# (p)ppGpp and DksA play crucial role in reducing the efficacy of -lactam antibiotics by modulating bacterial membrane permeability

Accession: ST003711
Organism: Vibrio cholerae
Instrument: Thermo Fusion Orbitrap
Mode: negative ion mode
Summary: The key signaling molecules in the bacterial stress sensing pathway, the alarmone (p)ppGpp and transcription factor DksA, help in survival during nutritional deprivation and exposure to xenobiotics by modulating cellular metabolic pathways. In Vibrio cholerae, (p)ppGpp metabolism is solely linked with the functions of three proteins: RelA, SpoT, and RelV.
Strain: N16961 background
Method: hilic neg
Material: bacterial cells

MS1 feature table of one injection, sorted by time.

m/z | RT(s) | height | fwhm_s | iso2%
188.0565 | 92 | 6.4e3 | 12 | -
156.0432 | 92 | 6.4e3 | 7 | -
161.0454 | 92 | 6.3e3 | 21 | -
382.8864 | 92 | 5.2e3 | 14 | -
209.9998 | 92 | 4.9e3 | 11 | -
208.9346 | 93 | 4.6e4 | 7 | -
222.9681 | 93 | 3.9e4 | 14 | -
100.9335 | 93 | 3.7e4 | 14 | -
128.8920 | 93 | 3.2e4 | 12 | -
130.8891 | 93 | 3.2e4 | 14 | -
186.8285 | 93 | 2.2e4 | 14 | -
144.9233 | 93 | 2.2e4 | 14 | -
300.1931 | 93 | 2.1e4 | 14 | -
158.8466 | 93 | 2.1e4 | 12 | -
87.0450 | 93 | 2.0e4 | 27 | -
161.8422 | 93 | 2.0e4 | 9 | -
210.9316 | 93 | 1.8e4 | 9 | -
170.9968 | 93 | 1.5e4 | 12 | -
132.9233 | 93 | 1.5e4 | 9 | -
202.9604 | 93 | 1.4e4 | 11 | -
134.8647 | 93 | 1.4e4 | 32 | -
159.8450 | 93 | 1.3e4 | 7 | -
268.0829 | 93 | 1.3e4 | 9 | -
116.9207 | 93 | 1.2e4 | 11 | -
168.8575 | 93 | 1.2e4 | 11 | -
148.8637 | 93 | 1.1e4 | 18 | -
132.8862 | 93 | 1.0e4 | 14 | -
130.9572 | 93 | 9.4e3 | 64 | -
135.9708 | 93 | 9.0e3 | 23 | -
335.0766 | 93 | 8.9e3 | 7 | -
173.0042 | 93 | 7.9e3 | 16 | -
192.9586 | 93 | 7.8e3 | 16 | -
264.0549 | 93 | 7.2e3 | 7 | -
94.9806 | 93 | 5.8e3 | 11 | -
227.1038 | 93 | 5.2e3 | 12 | -
108.0215 | 93 | 5.0e3 | 11 | -
146.8666 | 95 | 3.6e4 | 23 | -
161.0091 | 95 | 3.1e4 | 28 | -
159.9391 | 95 | 1.2e4 | 23 | -
241.0831 | 95 | 1.1e4 | 16 | -
847.4732 | 95 | 1.0e4 | 12 | -
326.1879 | 95 | 9.3e3 | 20 | -
265.1326 | 95 | 7.8e3 | 32 | -
112.8969 | 97 | 4.1e4 | 48 | -
848.4711 | 99 | 9.7e3 | 21 | -
230.1592 | 99 | 7.5e3 | 27 | -
110.8998 | 101 | 4.6e4 | 51 | -
949.2453 | 101 | 1.2e4 | 25 | -
114.8940 | 101 | 9.9e3 | 27 | -
312.1723 | 101 | 8.5e3 | 23 | -
851.9595 | 101 | 6.1e3 | 14 | -
701.6438 | 102 | 1.9e4 | 14 | -
703.6414 | 102 | 7.6e3 | 11 | -
111.0336 | 102 | 6.5e3 | 12 | -
336.2677 | 104 | 2.4e4 | 14 | -
842.7401 | 104 | 1.9e4 | 34 | -
702.9756 | 104 | 1.3e4 | 21 | -
950.7437 | 104 | 1.0e4 | 32 | -
242.9854 | 104 | 1.0e4 | 51 | -
364.2991 | 104 | 9.2e3 | 11 | -
988.3221 | 104 | 8.4e3 | 12 | -
112.0402 | 104 | 7.6e3 | 32 | -
843.6515 | 106 | 1.7e4 | 36 | -
202.0277 | 106 | 1.4e4 | 16 | -
848.9714 | 106 | 6.1e3 | 12 | -
146.9965 | 108 | 5.1e4 | 20 | -
165.0192 | 108 | 2.8e4 | 12 | -
112.0168 | 108 | 2.2e4 | 21 | -
148.9936 | 108 | 1.7e4 | 18 | -
700.9779 | 108 | 1.5e4 | 30 | -
986.9912 | 108 | 1.4e4 | 21 | -
846.9794 | 108 | 1.4e4 | 20 | -
845.2363 | 108 | 8.1e3 | 14 | -
111.0344 | 108 | 8.1e3 | 9 | -
137.0355 | 109 | 4.4e4 | 27 | -
99.0086 | 109 | 2.5e4 | 37 | -
111.0053 | 109 | 8.5e3 | 16 | -
410.2219 | 111 | 3.0e4 | 25 | -
845.6485 | 111 | 1.6e4 | 37 | -
700.3127 | 111 | 1.1e4 | 23 | -
876.7599 | 111 | 1.1e4 | 30 | -
842.3198 | 111 | 9.7e3 | 27 | -
773.6457 | 111 | 6.1e3 | 20 | -
785.6689 | 113 | 2.5e4 | 27 | -
216.9055 | 113 | 1.9e4 | 41 | -
214.9085 | 113 | 1.8e4 | 37 | -
748.3358 | 113 | 1.3e4 | 21 | -
519.9870 | 113 | 1.3e4 | 16 | -
945.3435 | 113 | 1.3e4 | 28 | -
596.4964 | 113 | 1.2e4 | 18 | -
507.2983 | 113 | 8.1e3 | 11 | -
765.3384 | 115 | 3.1e4 | 21 | -
702.3095 | 115 | 2.0e4 | 28 | -
692.0046 | 115 | 1.7e4 | 25 | -
842.9856 | 115 | 1.6e4 | 37 | -
462.3240 | 115 | 1.5e4 | 27 | -
843.7386 | 115 | 1.5e4 | 37 | -
842.2405 | 115 | 1.5e4 | 37 | -
675.0025 | 115 | 1.5e4 | 25 | -
161.9051 | 115 | 1.4e4 | 41 | -
